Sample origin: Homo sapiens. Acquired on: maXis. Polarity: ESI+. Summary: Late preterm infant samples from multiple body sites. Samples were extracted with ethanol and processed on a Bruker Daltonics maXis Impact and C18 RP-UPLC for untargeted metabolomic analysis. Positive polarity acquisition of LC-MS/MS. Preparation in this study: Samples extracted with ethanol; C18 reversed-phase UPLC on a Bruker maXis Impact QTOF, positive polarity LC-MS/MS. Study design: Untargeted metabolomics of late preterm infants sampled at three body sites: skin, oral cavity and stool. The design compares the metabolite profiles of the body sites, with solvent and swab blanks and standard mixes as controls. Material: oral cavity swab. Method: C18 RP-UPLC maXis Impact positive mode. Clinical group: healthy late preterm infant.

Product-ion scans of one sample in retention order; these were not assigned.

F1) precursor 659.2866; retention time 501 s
+++, > 50 %: 659.286. ++, 10–50 %: 657.454. +, ≤ 10 %: 657.390, 656.451, 639.315, 345.180, 133.086.

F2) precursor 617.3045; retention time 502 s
+++, > 50 %: 617.305, 540.004. ++, 10–50 %: 558.016, 477.987, 475.992, 455.986, 415.972, 413.975, 393.969, 389.169, 315.096, 269.135, 259.033. +, ≤ 10 %: 615.424, 613.920, 561.241, 543.230, 457.981, 395.964, 373.961, 353.955, 351.959, 331.952, 331.092, 289.942, 275.029, 179.068, 167.067.

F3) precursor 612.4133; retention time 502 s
+++, > 50 %: 612.414. +, ≤ 10 %: 610.425, 610.338, 609.904, 609.404, 609.329, 563.376, 561.240, 543.234, 447.295, 417.235, 389.253, 389.172, 331.091, 317.173, 315.095, 283.263, 269.136, 267.157, 265.121, 259.034, 209.060, 180.990, 179.067, 175.131, 155.072, 117.091, 99.009.

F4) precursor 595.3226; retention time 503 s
+++, > 50 %: 180.989. ++, 10–50 %: 262.995, 237.051, 199.001, 162.978, 155.071, 152.995, 117.093, 99.008. +, ≤ 10 %: 593.397, 465.185, 409.119, 354.068, 353.066, 335.052, 297.000, 278.990, 253.048, 229.141, 196.984, 181.992, 177.112, 175.131, 173.081, 145.087, 133.086, 117.020, 98.985.

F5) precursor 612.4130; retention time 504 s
+++, > 50 %: 612.415. +, ≤ 10 %: 610.407, 610.314, 609.403, 609.336, 563.371, 561.238, 505.329, 447.298, 417.236, 389.251, 389.171, 331.210, 317.173, 315.097, 313.198, 283.260, 269.137, 259.033, 233.175, 209.056, 199.000, 180.988, 179.068, 175.130, 157.104, 117.092, 99.007.

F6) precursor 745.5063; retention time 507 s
+++, > 50 %: 745.506. +, ≤ 10 %: 743.492, 603.534, 311.285, 310.283, 309.279, 184.075, 133.089.

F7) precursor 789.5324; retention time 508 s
+++, > 50 %: 789.533. +, ≤ 10 %: 787.527, 787.458, 786.601, 786.527, 607.570, 605.544, 552.328, 551.314, 477.342, 475.321, 446.237, 445.231, 365.133, 337.105, 311.285, 310.283, 309.278, 291.192, 184.072, 133.084, 117.091.

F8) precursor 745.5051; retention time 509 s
+++, > 50 %: 745.505. +, ≤ 10 %: 743.921, 743.484, 743.387, 742.495, 605.542, 604.539, 603.530, 385.275, 311.280, 310.282, 309.278, 184.073, 133.088, 89.062.

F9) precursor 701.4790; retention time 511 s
+++, > 50 %: 701.479. +, ≤ 10 %: 699.498, 698.476, 419.217, 365.136, 311.288, 310.282, 309.278, 184.072, 117.093.

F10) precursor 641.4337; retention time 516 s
+++, > 50 %: 641.434. +, ≤ 10 %: 639.414, 638.435, 621.421, 563.377, 506.342, 505.336, 448.294, 447.291, 429.286, 397.229, 389.251, 371.239, 338.100, 337.102, 331.208, 326.198, 325.197, 313.197, 305.155, 297.277, 233.174, 186.123, 175.133, 157.103, 117.091, 99.082, 81.032.

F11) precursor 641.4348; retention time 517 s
+++, > 50 %: 641.435. +, ≤ 10 %: 639.897, 639.403, 638.926, 638.419, 621.420, 564.382, 563.379, 505.331, 447.293, 389.252, 371.239, 338.105, 337.103, 331.207, 326.202, 325.196, 313.200, 305.155, 297.280, 233.173, 215.146, 186.124, 175.133, 157.104, 133.085, 117.092, 99.083.

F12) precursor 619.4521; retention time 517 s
+++, > 50 %: 540.004. ++, 10–50 %: 558.015, 477.987, 475.992, 455.985, 415.970, 413.975, 393.969. +, ≤ 10 %: 559.019, 541.007, 494.001, 478.984, 457.982, 395.966, 373.965, 371.965, 353.954, 351.959, 333.948, 331.953, 329.957, 311.948, 291.939, 289.942, 287.946, 269.935, 175.132, 117.090.

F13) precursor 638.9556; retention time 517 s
+++, > 50 %: 337.105, 325.197, 175.133, 117.092. ++, 10–50 %: 637.427, 636.415, 621.414, 563.370, 506.332, 505.333, 487.327, 448.289, 447.291, 429.276, 389.249, 338.107, 331.206, 326.204, 313.198, 309.279, 297.278, 233.174, 186.124, 177.117, 157.125, 99.080. +, ≤ 10 %: 564.381, 503.317.

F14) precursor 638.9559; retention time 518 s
+++, > 50 %: 389.250, 337.106, 325.198, 175.134, 117.092. ++, 10–50 %: 637.427, 622.417, 621.417, 564.373, 563.373, 506.337, 505.335, 447.288, 371.241, 338.106, 331.208, 326.198, 313.193, 297.275, 262.251, 233.176, 215.141, 186.124, 157.121, 157.105, 115.076, 99.083, 81.034.

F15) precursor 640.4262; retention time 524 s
+++, > 50 %: 640.427. ++, 10–50 %: 337.104, 325.199. +, ≤ 10 %: 638.414, 637.904, 637.537, 637.486, 637.416, 637.339, 563.375, 561.367, 505.333, 504.314, 447.288, 445.271, 389.252, 387.237, 338.106, 331.207, 326.203, 311.179, 233.093, 185.115, 177.112, 173.117, 133.087, 115.076, 89.063.

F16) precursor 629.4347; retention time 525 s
+++, > 50 %: 115.077. ++, 10–50 %: 627.440, 627.412, 626.912, 626.413, 505.330, 503.317, 445.275, 387.236, 329.196, 311.183, 175.131, 173.117, 117.091, 116.079. +, ≤ 10 %: 621.415, 561.364, 447.291, 427.273, 369.233, 325.200, 289.200, 267.014, 255.158, 231.155, 99.083, 97.065, 81.034.

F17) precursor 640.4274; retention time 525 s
+++, > 50 %: 640.426. ++, 10–50 %: 337.103, 325.198. +, ≤ 10 %: 638.416, 637.433, 637.350, 621.413, 447.292, 445.273, 369.230, 338.107, 326.201, 311.182, 305.153, 253.140, 199.130, 185.114, 157.105, 117.090, 115.076.

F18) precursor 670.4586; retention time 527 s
+++, > 50 %: 670.456. +, ≤ 10 %: 668.511, 668.435, 667.510, 667.429, 650.622, 632.592, 621.419, 563.372, 505.335, 487.324, 447.298, 429.282, 389.248, 371.254, 366.138, 365.135, 331.208, 325.201, 280.260, 255.150, 233.178, 186.126, 175.132, 157.105, 117.092, 115.076, 99.081.

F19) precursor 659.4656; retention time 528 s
+++, > 50 %: 505.336, 447.295, 389.250, 175.133, 117.092. ++, 10–50 %: 657.492, 657.446, 621.417, 564.379, 563.376, 545.363, 506.342, 448.293, 429.284, 390.255, 371.242, 331.211, 313.200, 255.154, 233.176, 157.121, 157.106, 115.077, 99.081, 87.045. +, ≤ 10 %: 561.364, 503.323, 81.032.

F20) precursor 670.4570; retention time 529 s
+++, > 50 %: 670.458. +, ≤ 10 %: 668.526, 667.516, 667.465, 650.609, 622.422, 621.420, 563.377, 506.336, 505.337, 448.300, 447.292, 429.284, 389.252, 371.240, 366.137, 365.134, 331.211, 325.205, 313.199, 233.174, 186.123, 175.133, 157.104, 117.092.

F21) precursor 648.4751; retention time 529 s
+++, > 50 %: 337.105. ++, 10–50 %: 338.106, 117.092. +, ≤ 10 %: 645.488, 645.442, 233.175, 184.074, 175.133, 157.122, 137.107, 115.077, 108.087, 99.082, 87.046.

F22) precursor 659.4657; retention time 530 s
+++, > 50 %: 447.293, 389.252, 175.134, 117.092. ++, 10–50 %: 657.487, 622.418, 621.418, 564.378, 563.376, 506.340, 505.334, 503.321, 487.326, 448.297, 429.281, 390.256, 371.241, 331.211, 313.200, 233.175, 186.126, 157.121, 157.104, 115.076, 108.087, 101.097, 99.081, 87.046.

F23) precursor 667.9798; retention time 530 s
+++, > 50 %: 505.336, 447.294, 389.250, 175.134, 117.091. ++, 10–50 %: 650.606, 622.417, 621.413, 564.379, 563.379, 506.340, 448.290, 407.204, 390.257, 371.244, 365.135, 331.212, 325.199, 313.197, 233.175, 215.146, 186.124, 157.104, 118.096, 115.076, 108.088, 99.081, 81.032.

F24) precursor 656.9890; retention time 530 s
+++, > 50 %: 447.293, 389.251, 175.134, 117.092. ++, 10–50 %: 621.419, 563.377, 505.334, 448.297, 445.280, 390.254, 371.244, 331.207, 313.198, 255.158, 233.175, 186.124, 157.123, 157.105, 115.077, 108.087, 99.082, 87.046. +, ≤ 10 %: 622.423, 564.380, 487.328, 137.107, 118.096, 81.032.

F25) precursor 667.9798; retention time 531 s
+++, > 50 %: 563.376, 505.334, 447.291, 389.251, 175.134, 117.091. ++, 10–50 %: 665.472, 650.608, 621.417, 564.373, 506.338, 448.293, 429.289, 407.200, 390.255, 371.246, 365.137, 331.209, 325.198, 313.197, 255.157, 233.175, 186.125, 157.123, 157.102, 115.076, 99.082, 87.047.

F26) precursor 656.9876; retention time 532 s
+++, > 50 %: 563.379, 447.291, 389.252, 175.134, 117.092. ++, 10–50 %: 655.487, 655.451, 622.419, 621.415, 619.400, 506.339, 505.336, 503.320, 448.297, 445.278, 371.243, 331.209, 313.197, 291.218, 233.175, 186.124, 176.137, 157.122, 157.103, 115.077, 108.088, 99.081, 87.046.

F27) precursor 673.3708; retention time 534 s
+++, > 50 %: 670.958, 670.456. ++, 10–50 %: 673.369, 671.461, 669.950. +, ≤ 10 %: 669.448, 407.202, 365.134.

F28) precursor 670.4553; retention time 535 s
+++, > 50 %: 670.455. +, ≤ 10 %: 668.457, 667.411, 667.073, 650.611, 621.424, 563.374, 505.344, 459.330, 447.302, 445.277, 407.206, 389.250, 387.236, 366.139, 365.134, 325.195, 271.079, 233.027, 215.017, 197.005, 187.022, 185.116, 175.131, 169.012, 159.028, 115.076, 97.066.

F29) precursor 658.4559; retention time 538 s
+++, > 50 %: 655.933, 655.434, 115.076. ++, 10–50 %: 656.439, 387.235. +, ≤ 10 %: 656.938, 655.352, 632.929, 632.436, 621.412, 619.397, 563.371, 505.336, 503.319, 445.271, 369.233, 313.195, 312.294, 311.295, 311.180, 305.156, 255.161, 231.158, 227.128, 175.133, 173.117, 117.092, 97.065.

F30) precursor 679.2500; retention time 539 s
+++, > 50 %: 365.135. ++, 10–50 %: 366.138, 337.104. +, ≤ 10 %: 677.444, 676.440, 367.144, 338.107, 233.171, 175.133, 157.122, 117.092, 115.074, 108.086, 87.045.
